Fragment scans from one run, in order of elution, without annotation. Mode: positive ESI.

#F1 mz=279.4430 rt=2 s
[149.1340, 70]
[191.0777, 5]
[201.0996, 6]
[204.8422, 5]
[205.1447, 51]
[219.1335, 100]
[223.1599, 3]

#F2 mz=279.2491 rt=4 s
[149.1198, 100]
[167.1276, 8]
[201.1100, 17]
[205.1624, 47]
[219.1511, 80]
[237.1795, 8]

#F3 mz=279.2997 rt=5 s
[144.1794, 4]
[145.1795, 3]
[149.0901, 93]
[201.1157, 11]
[205.1384, 50]
[215.1371, 8]
[219.1443, 100]
[247.1169, 5]
[251.2421, 5]
[261.1076, 7]

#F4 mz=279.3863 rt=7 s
[149.1268, 100]
[201.1496, 11]
[203.2295, 3]
[204.7600, 5]
[205.1495, 25]
[215.2218, 4]
[219.1434, 62]
[261.2403, 6]

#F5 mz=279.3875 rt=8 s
[149.1219, 80]
[167.2168, 4]
[201.1033, 19]
[205.1531, 51]
[219.1386, 100]
[261.1441, 4]

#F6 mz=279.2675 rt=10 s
[149.1460, 99]
[191.1439, 5]
[201.1131, 23]
[205.1147, 67]
[219.1207, 100]
[223.0571, 3]
[261.2114, 5]

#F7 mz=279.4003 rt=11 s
[149.1032, 78]
[201.0829, 22]
[205.1138, 38]
[219.1473, 100]
[223.1171, 4]

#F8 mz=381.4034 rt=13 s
[133.0524, 11]
[147.1670, 8]
[161.1537, 6]
[169.1898, 21]
[171.1808, 11]
[173.1481, 12]
[179.1905, 13]
[181.1907, 51]
[182.1440, 5]
[183.1396, 3]
[187.1848, 11]
[189.2372, 3]
[197.1506, 54]
[199.2290, 19]
[201.1572, 36]
[205.2166, 19]
[215.2028, 91]
[217.0685, 4]
[219.0756, 8]
[225.1553, 36]
[233.1828, 13]
[237.1796, 3]
[243.1535, 77]
[247.1775, 5]
[251.2422, 3]
[257.1285, 7]
[261.1729, 100]
[275.1915, 25]
[279.1848, 34]
[293.2394, 19]
[311.1821, 7]
[313.2733, 5]
[331.2418, 4]

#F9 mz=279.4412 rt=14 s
[149.0996, 94]
[201.1283, 15]
[205.1701, 37]
[219.1507, 100]
[223.2014, 10]
[243.2416, 5]

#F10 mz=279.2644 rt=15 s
[149.1064, 86]
[167.0858, 3]
[187.1794, 3]
[191.1237, 6]
[199.2106, 3]
[201.1045, 11]
[202.0544, 9]
[205.1270, 53]
[219.0823, 100]
[219.7736, 4]

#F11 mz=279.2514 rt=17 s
[149.1281, 100]
[175.1169, 4]
[201.1069, 10]
[205.1600, 72]
[219.1325, 85]
[243.1169, 5]

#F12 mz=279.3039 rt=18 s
[149.1193, 100]
[201.1037, 15]
[203.1169, 3]
[205.1673, 58]
[215.2054, 6]
[219.1190, 90]
[220.0857, 4]
[261.1986, 7]

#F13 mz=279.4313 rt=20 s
[149.1098, 100]
[167.1698, 3]
[191.1218, 6]
[201.0856, 14]
[205.1380, 47]
[215.1355, 11]
[219.1411, 59]
[223.0883, 3]
[261.2805, 5]

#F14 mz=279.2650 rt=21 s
[149.1108, 100]
[201.1424, 15]
[204.7769, 5]
[205.1666, 42]
[215.2322, 5]
[219.1263, 86]
[223.0776, 6]

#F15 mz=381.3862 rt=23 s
[129.1008, 4]
[157.0789, 3]
[161.1339, 8]
[162.9951, 3]
[169.1756, 11]
[171.2203, 11]
[173.1564, 19]
[179.2121, 6]
[181.1536, 22]
[184.1540, 8]
[187.1691, 11]
[197.1484, 36]
[199.1430, 24]
[201.1593, 16]
[203.0585, 5]
[203.2359, 3]
[205.1302, 13]
[215.1727, 65]
[217.1834, 4]
[219.1719, 4]
[221.1952, 4]
[225.1367, 33]
[229.0911, 3]
[233.2170, 17]
[243.1867, 100]
[247.1487, 9]
[257.1755, 6]
[261.2006, 58]
[275.1781, 20]
[279.2040, 7]
[293.2339, 15]
[363.1700, 4]

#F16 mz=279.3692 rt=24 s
[149.1190, 72]
[201.1201, 20]
[205.1745, 25]
[219.1316, 100]
[220.1481, 4]

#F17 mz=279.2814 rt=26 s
[149.1080, 100]
[167.0577, 4]
[201.1076, 15]
[205.1080, 50]
[219.1405, 66]
[219.9921, 3]
[223.1416, 7]
[261.1617, 5]

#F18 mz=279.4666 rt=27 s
[149.1159, 64]
[187.1171, 7]
[190.9691, 5]
[201.0965, 10]
[205.1642, 45]
[219.1316, 100]
[233.2015, 6]

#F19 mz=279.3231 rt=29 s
[149.1314, 100]
[173.0544, 3]
[191.0599, 6]
[201.1310, 9]
[205.1420, 43]
[219.1182, 96]
[223.1729, 7]
[261.2021, 8]

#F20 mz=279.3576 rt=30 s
[149.1142, 100]
[178.9295, 4]
[191.2083, 10]
[199.2108, 4]
[201.0916, 11]
[205.1138, 45]
[215.1170, 6]
[217.2420, 5]
[219.0933, 96]
[275.1482, 8]

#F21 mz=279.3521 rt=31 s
[149.1164, 100]
[175.1480, 4]
[201.1330, 24]
[205.1494, 27]
[219.1156, 99]
[236.9949, 4]
[237.8044, 3]
[243.2499, 5]
[261.1794, 3]

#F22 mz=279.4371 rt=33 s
[149.0795, 100]
[177.2109, 4]
[191.1294, 3]
[201.0973, 12]
[205.1659, 45]
[215.2027, 3]
[219.1459, 94]
[261.1945, 6]

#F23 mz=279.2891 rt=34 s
[149.1032, 100]
[201.1016, 15]
[205.1362, 54]
[219.1051, 97]
[223.1796, 4]
[238.2421, 3]
[261.2332, 8]

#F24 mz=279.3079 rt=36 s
[149.1061, 64]
[201.1414, 16]
[205.1034, 45]
[219.1299, 100]
[223.0871, 3]
[243.1715, 5]
[263.2422, 6]

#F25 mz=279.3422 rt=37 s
[149.1248, 100]
[191.1615, 4]
[201.1518, 16]
[204.8387, 10]
[205.1165, 49]
[219.1250, 68]
[223.1430, 5]
[261.1630, 8]

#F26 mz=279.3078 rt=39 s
[149.1075, 100]
[201.1108, 17]
[205.1360, 63]
[219.1679, 87]
[261.2374, 4]

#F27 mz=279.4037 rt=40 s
[149.1184, 100]
[191.1713, 7]
[201.1272, 16]
[205.1277, 47]
[215.2419, 5]
[219.1652, 81]

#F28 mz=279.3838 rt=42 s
[149.1077, 100]
[187.2056, 7]
[201.1454, 20]
[205.0984, 48]
[219.1275, 87]

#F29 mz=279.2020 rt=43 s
[149.1094, 100]
[150.1796, 4]
[197.0546, 3]
[201.0788, 5]
[205.0706, 46]
[219.1335, 80]
[236.0232, 3]
[261.2440, 11]

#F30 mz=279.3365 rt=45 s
[149.1145, 100]
[173.1450, 3]
[191.1094, 5]
[201.1756, 12]
[205.1426, 28]
[219.1615, 73]
[223.2733, 5]
[243.1949, 7]

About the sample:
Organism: Tithonia diversifolia
Method: positive mode, ion trap
Material: leaves
Extract: methanol:water 7:3
Project: C.lacinia e T. diversifolia
Tags: LC-MS, Chlosyne lacinia, Tithonia diversifolia
